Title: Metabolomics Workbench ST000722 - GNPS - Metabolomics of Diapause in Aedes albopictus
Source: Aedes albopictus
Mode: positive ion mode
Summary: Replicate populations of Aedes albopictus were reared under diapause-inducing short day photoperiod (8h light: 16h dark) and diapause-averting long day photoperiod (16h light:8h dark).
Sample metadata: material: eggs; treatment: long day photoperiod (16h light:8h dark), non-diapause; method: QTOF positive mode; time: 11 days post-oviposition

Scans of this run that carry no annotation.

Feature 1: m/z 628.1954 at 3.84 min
207.032 5
223.063 20
241.075 3
266.999 16
281.051 15
297.085 7
341.017 12
355.071 76
371.100 100
389.114 3
429.090 11
445.119 25
593.161 8
611.168 5
628.194 72

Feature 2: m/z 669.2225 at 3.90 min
59.062 15
279.097 1
391.312 1
413.276 1
669.222 100

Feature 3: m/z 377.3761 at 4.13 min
57.071 2
59.059 3
81.072 4
88.113 2
95.086 2
99.091 2
109.105 2
149.026 6
149.130 2
153.077 3
160.989 2
165.163 2
167.036 3
207.218 3
217.053 9
239.235 3
256.965 43
261.038 5
268.263 5
279.165 3
317.022 7
342.269 4
342.313 12
359.370 11
360.194 2
360.315 10
360.335 4
377.378 100

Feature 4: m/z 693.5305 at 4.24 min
59.051 1
115.113 1
117.092 1
173.152 3
174.129 1
175.133 1
231.199 2
233.174 1
301.141 10
302.145 12
303.147 5
347.255 2
405.319 2
413.267 20
413.972 1
414.269 33
415.273 29
554.420 1
578.528 1
633.426 1
633.453 1
633.487 1
676.478 1
685.015 3
685.031 1
685.061 1
691.376 1
693.527 100

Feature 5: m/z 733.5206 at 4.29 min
184.073 3
387.280 94
545.376 2
560.401 75
574.492 5
715.513 4
718.494 4
733.524 100

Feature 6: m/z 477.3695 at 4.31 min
59.063 22
101.061 1
102.131 1
417.278 3
477.375 100

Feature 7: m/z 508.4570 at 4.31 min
59.052 3
85.102 3
88.114 6
117.090 4
118.086 6
118.127 3
241.250 7
299.293 13
367.342 3
444.426 3
491.271 2
491.436 100
508.459 100

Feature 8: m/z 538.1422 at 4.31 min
207.033 46
223.063 100
225.037 4
281.052 85
297.085 13
299.062 17
397.364 3
415.049 3
503.107 10
503.436 3
520.138 3
521.082 2
521.114 51
538.146 36

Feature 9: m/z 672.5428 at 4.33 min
89.060 1
121.061 1
133.089 2
177.113 1
184.073 4
185.080 1
227.126 1
291.233 2
301.143 2
335.254 1
393.295 4
394.301 4
403.237 4
417.368 2
441.322 1
483.362 1
485.342 1
529.372 12
547.036 1
637.441 1
637.473 2
654.614 1
655.514 13
670.402 1
672.539 100

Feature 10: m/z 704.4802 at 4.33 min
155.107 3
184.071 15
223.204 3
251.202 4
311.263 8
313.276 2
360.324 6
367.316 25
545.463 9
563.473 100
563.525 3
563.545 7
644.405 5
669.151 3
669.461 2
702.245 2

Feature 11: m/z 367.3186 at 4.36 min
88.075 1
88.113 22
89.116 8
174.127 1
280.098 1
280.702 1
322.310 2
367.319 100

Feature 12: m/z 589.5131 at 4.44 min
59.063 100
198.162 13
311.175 5
529.329 61

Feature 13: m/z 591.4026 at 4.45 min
137.060 19
217.017 7
557.355 6
574.378 100

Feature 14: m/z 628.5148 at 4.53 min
89.064 1
121.061 1
133.087 2
177.110 1
291.242 2
303.280 3
327.185 1
350.343 6
355.209 2
359.206 6
417.370 1
439.346 1
453.346 1
481.399 2
485.350 21
487.431 4
575.493 1
585.408 1
593.159 1
610.549 2
610.570 6
611.398 2
611.458 2
611.485 6
611.509 4
611.531 1
626.532 2
628.514 100

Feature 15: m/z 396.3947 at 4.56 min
59.063 86
118.085 2
118.125 2
295.195 5
338.351 5
379.304 3
396.393 100

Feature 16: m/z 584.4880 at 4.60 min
59.067 1
89.060 1
121.066 1
133.086 2
165.089 1
177.113 1
191.096 1
225.002 1
271.165 2
273.223 1
291.229 2
313.284 1
315.182 12
339.293 1
441.322 31
507.335 1
510.285 1
510.316 1
517.448 2
525.333 1
531.446 1
549.386 1
549.439 2
549.485 5
566.475 1
567.392 2
567.464 19
584.487 100

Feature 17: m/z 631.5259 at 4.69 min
59.063 10
206.201 1
208.201 1
306.295 2
307.307 1
308.348 2
472.441 3
472.458 9
490.463 22
490.497 1
570.426 1
587.365 1
613.561 3
614.364 1
614.392 1
631.523 100

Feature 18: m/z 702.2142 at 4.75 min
73.048 1
147.067 1
149.046 1
207.032 3
223.063 13
266.999 10
281.051 17
297.082 9
315.093 3
341.019 25
355.070 55
371.102 54
429.089 42
445.120 41
463.125 1
503.106 2
519.139 3
651.148 2
667.176 13
685.187 2
702.216 100

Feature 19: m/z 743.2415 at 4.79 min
59.063 10
184.076 1
301.141 1
352.355 1
353.145 1
353.190 1
353.365 2
413.245 1
413.273 1
465.318 1
465.365 1
465.428 4
601.494 1
601.550 2
602.523 4
602.570 1
743.240 100

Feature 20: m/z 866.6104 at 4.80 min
174.127 14
347.249 28
387.281 4
397.403 1
476.401 1
520.368 4
560.392 1
573.485 1
588.488 1
595.438 1
595.468 1
596.469 3
625.492 1
693.455 1
693.496 3
807.478 1
831.577 1
866.610 100

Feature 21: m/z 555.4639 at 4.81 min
59.064 28
88.115 3
97.030 12
115.049 13
175.065 62
224.202 5
284.271 5
301.130 10
372.106 12
417.397 18
441.400 19
459.416 48
459.437 100
477.422 30
488.398 27
537.430 56
537.477 28
538.435 21
538.451 14

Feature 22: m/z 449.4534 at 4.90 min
59.062 26
413.428 1
431.444 6
449.454 100

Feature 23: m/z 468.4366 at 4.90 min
170.079 3
198.068 5
308.304 1
336.326 1
379.380 5
408.378 1
415.350 1
415.404 1
433.414 4
451.353 4
451.389 1
451.425 1
451.460 1
468.440 100

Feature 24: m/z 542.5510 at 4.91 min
100.113 37
102.130 8
196.975 8
206.989 7
209.013 5
225.005 35
235.024 5
237.040 6
241.000 5
253.036 8
423.424 21
441.432 13
461.413 8
462.381 7
464.389 21
477.305 5
480.388 5
489.454 13
493.434 4
495.310 7
499.354 7
507.336 75
524.352 9
525.343 23
525.413 4
525.439 8
525.485 4
542.548 100

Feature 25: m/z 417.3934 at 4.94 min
69.077 10
75.048 11
85.106 15
93.056 13
97.103 10
124.120 11
125.133 11
149.021 16
227.190 5
256.194 26
335.117 6
381.375 26
399.385 100
400.326 7
400.360 72

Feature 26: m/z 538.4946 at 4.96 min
59.063 21
119.024 3
208.198 6
223.078 13
281.052 6
297.092 5
462.242 18
478.224 8
480.265 13
503.363 13
520.473 7
521.396 3
521.413 5
521.455 15
538.497 100

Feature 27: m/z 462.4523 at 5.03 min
69.070 5
71.064 6
82.076 4
123.108 4
137.127 8
152.150 21
164.106 22
166.090 4
208.205 12
277.118 24
283.255 6
306.320 8
325.028 4
341.015 6
390.414 5
391.397 17
391.418 31
409.427 99
420.345 7
427.288 14
427.441 100
427.485 7
444.406 10
445.104 12
445.303 22
445.379 7
445.452 78
462.447 61

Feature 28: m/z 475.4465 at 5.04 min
59.062 49
153.023 4
251.052 5
363.148 8
363.172 4
415.266 9
457.327 4
475.444 100

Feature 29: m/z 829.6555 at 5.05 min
413.265 3
439.374 100
549.484 3
550.494 11
551.483 6
552.501 20
812.511 3
812.535 5
829.668 14

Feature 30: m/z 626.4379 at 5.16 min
580.437 5
591.541 2
608.432 100
609.370 2

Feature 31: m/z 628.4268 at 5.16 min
137.059 23
217.015 7
321.291 4
327.192 2
350.334 6
355.065 1
377.365 1
377.387 1
411.335 1
439.333 2
445.121 1
453.359 3
485.346 1
529.455 2
531.436 4
548.467 47
575.477 1
593.483 2
593.494 2
593.506 3
610.439 19
610.495 2
610.548 2
611.379 7
611.409 8
611.462 2
611.507 2
628.428 100

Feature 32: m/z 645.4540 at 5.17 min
137.060 35
217.015 6
366.378 2
371.247 3
482.436 4
504.477 3
531.439 12
548.467 51
586.408 5
610.481 9
611.374 3
611.402 15
626.416 2
628.423 100
628.474 6

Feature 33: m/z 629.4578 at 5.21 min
121.064 11
201.023 5
515.459 4
532.468 19
595.406 8
612.426 100

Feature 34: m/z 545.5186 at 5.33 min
59.063 18
60.059 1
60.085 1
83.088 2
165.131 1
167.141 3
227.006 3
310.282 1
313.274 7
337.272 1
485.349 2
485.361 8
501.394 6
510.320 3
510.368 3
510.393 3
528.424 1
528.446 4
545.519 100

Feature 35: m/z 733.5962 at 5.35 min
184.073 50
185.078 5
374.372 2
548.470 4
576.501 5
675.542 100

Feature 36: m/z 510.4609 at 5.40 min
59.061 9
59.071 2
97.098 1
104.103 2
119.029 2
121.106 2
137.096 1
149.097 3
182.120 2
184.073 8
184.079 5
215.120 2
223.105 2
241.098 2
241.108 1
457.434 1
469.307 1
469.332 3
469.358 4
475.420 2
475.450 20
492.460 1
492.490 4
493.378 3
493.414 4
493.465 7
508.860 2
510.457 100

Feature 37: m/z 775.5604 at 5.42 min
86.061 2
184.072 11
575.501 84
576.508 19
590.521 2
717.532 20
732.406 2
754.552 7
755.542 6
758.538 30
775.566 100

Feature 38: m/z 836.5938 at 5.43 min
184.073 10
651.537 2
778.540 100
836.593 28

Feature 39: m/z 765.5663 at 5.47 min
575.502 11
576.507 100
748.517 12

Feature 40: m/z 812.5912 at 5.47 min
184.073 10
625.519 5
626.523 9
627.527 41
754.539 100

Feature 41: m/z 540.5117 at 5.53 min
59.062 24
88.116 4
139.117 1
149.100 6
165.093 7
191.095 1
191.104 8
208.205 4
235.088 2
253.119 9
313.271 2
372.982 5
461.399 4
464.447 2
473.453 3
487.461 10
487.477 3
491.438 6
491.466 4
496.313 3
505.436 7
505.472 5
523.391 5
523.402 5
523.422 28
523.492 6
523.521 8
540.506 100

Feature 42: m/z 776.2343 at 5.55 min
146.981 2
184.074 5
221.085 2
223.064 5
267.000 4
281.052 11
297.081 5
341.018 11
355.068 27
371.101 28
389.116 2
415.038 2
429.091 15
445.120 16
503.111 11
519.139 3
571.479 4
591.525 3
593.453 33
601.518 5
717.448 34
718.541 2
741.197 12
776.234 100

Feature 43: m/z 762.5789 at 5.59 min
184.073 9
337.274 8
577.510 8
621.488 100
704.524 47

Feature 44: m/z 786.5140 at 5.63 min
359.258 3
361.275 3
601.520 100
645.489 59
786.517 94

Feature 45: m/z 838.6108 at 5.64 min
577.519 17
578.524 100
780.554 9

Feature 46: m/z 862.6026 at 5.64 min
184.074 20
520.506 5
602.532 14
677.553 5
730.533 19
731.545 59
804.558 100
815.924 2
827.657 3
844.604 9

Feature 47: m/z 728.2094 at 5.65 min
125.002 4
184.075 100
476.306 13
547.464 17
547.492 3
683.396 6
704.512 9
706.973 3
726.198 13
726.445 5
726.508 13

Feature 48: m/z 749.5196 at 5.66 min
86.097 1
184.072 2
293.171 1
349.169 1
417.240 2
476.248 2
476.313 24
477.322 3
495.286 1
521.448 2
547.468 7
549.483 1
564.489 2
564.511 1
597.492 1
622.395 6
638.252 4
662.464 1
662.499 1
690.508 1
709.401 2
709.428 1
709.443 1
719.972 1
730.510 1
730.542 4
747.140 1
749.509 100

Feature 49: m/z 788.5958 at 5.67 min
184.073 14
603.527 5
730.537 100
788.588 20

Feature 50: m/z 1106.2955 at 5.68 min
184.074 6
569.462 3
693.446 5
730.540 67
731.533 4
752.516 100
753.527 8
1106.287 31

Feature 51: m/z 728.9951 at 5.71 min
184.072 23
185.077 1
237.221 1
293.184 2
429.173 11
430.177 2
476.314 10
477.318 3
477.349 1
547.474 20
548.480 15
580.363 3
612.238 5
655.282 3
656.279 2
683.394 4
684.408 2
704.539 2
705.538 1
706.974 2
707.465 3
726.437 2
726.465 1
726.509 2
726.533 2
727.432 2
727.484 1
728.993 100
